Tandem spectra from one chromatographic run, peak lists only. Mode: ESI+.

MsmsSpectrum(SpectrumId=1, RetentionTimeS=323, mz_values=[324.000, 327.196, 336.251, 349.251, 382.344, 383.250, 387.167], intensity_values=[0.477, 0.933, 0.386, 0.593, 1.000, 0.056, 0.103])

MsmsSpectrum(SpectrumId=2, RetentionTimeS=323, mz_values=[300.167, 305.333, 311.388, 312.083, 319.333, 323.417, 325.417, 327.500, 339.250, 343.417, 344.007, 355.250, 359.001, 369.457], intensity_values=[0.392, 0.129, 0.275, 0.061, 0.054, 0.130, 0.064, 0.241, 0.089, 0.148, 0.263, 0.516, 1.000, 0.860])

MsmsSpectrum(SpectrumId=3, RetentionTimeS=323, mz_values=[332.250, 341.342, 343.170, 348.170, 377.105, 383.250, 386.500, 387.333, 436.083], intensity_values=[0.059, 0.156, 0.076, 1.000, 0.068, 0.143, 0.626, 0.075, 0.046])

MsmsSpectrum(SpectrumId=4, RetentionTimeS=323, mz_values=[303.167, 307.417, 316.333, 317.083, 325.016, 341.001, 384.333], intensity_values=[0.688, 0.719, 0.279, 0.072, 0.966, 1.000, 0.485])

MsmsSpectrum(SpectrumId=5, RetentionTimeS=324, mz_values=[321.334, 329.344, 341.417, 349.333, 360.083, 371.381, 372.250, 386.355, 387.134], intensity_values=[0.478, 0.435, 0.507, 0.157, 0.305, 1.000, 0.564, 0.378, 0.965])

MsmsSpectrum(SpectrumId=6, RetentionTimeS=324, mz_values=[312.918, 319.417, 324.961, 327.333, 340.168, 342.917, 353.250, 357.167, 363.833, 367.094, 385.583, 434.086, 436.500], intensity_values=[1.000, 0.084, 0.646, 0.362, 0.644, 0.190, 0.152, 0.173, 0.536, 0.256, 0.149, 0.750, 0.153])

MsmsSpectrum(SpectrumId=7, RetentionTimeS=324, mz_values=[311.087, 319.235, 325.250], intensity_values=[0.121, 1.000, 0.060])

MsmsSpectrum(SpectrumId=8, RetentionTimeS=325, mz_values=[327.000, 339.255, 343.084], intensity_values=[0.870, 0.642, 1.000])

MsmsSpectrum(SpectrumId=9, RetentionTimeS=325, mz_values=[333.252, 339.083, 344.167, 379.583, 383.250], intensity_values=[1.000, 0.144, 0.217, 0.233, 0.778])

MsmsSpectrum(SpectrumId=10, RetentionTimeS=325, mz_values=[311.167, 394.917, 397.333], intensity_values=[0.173, 1.000, 0.292])

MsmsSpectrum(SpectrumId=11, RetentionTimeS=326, mz_values=[311.167, 320.167, 329.000, 333.450, 338.083, 356.917, 370.965, 387.167], intensity_values=[0.063, 0.353, 0.143, 0.071, 0.089, 1.000, 0.904, 0.076])

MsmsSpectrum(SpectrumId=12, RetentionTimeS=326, mz_values=[331.250, 344.417, 357.419, 371.417, 372.089, 379.333, 383.084, 388.167, 436.425, 441.667], intensity_values=[0.034, 0.265, 1.000, 0.042, 0.290, 0.128, 0.387, 0.273, 0.087, 0.059])

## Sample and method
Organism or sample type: Mus musculus
Instrument: TSQ Altis
Preparation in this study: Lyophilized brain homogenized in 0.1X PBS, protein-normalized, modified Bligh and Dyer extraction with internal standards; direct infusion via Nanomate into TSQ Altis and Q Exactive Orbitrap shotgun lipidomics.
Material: cerebrum (brain)
Treatment: PLX5622 diet (microglial depletion)
Run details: chromatography: None (Direct infusion); sample source: Cerebrum
Title: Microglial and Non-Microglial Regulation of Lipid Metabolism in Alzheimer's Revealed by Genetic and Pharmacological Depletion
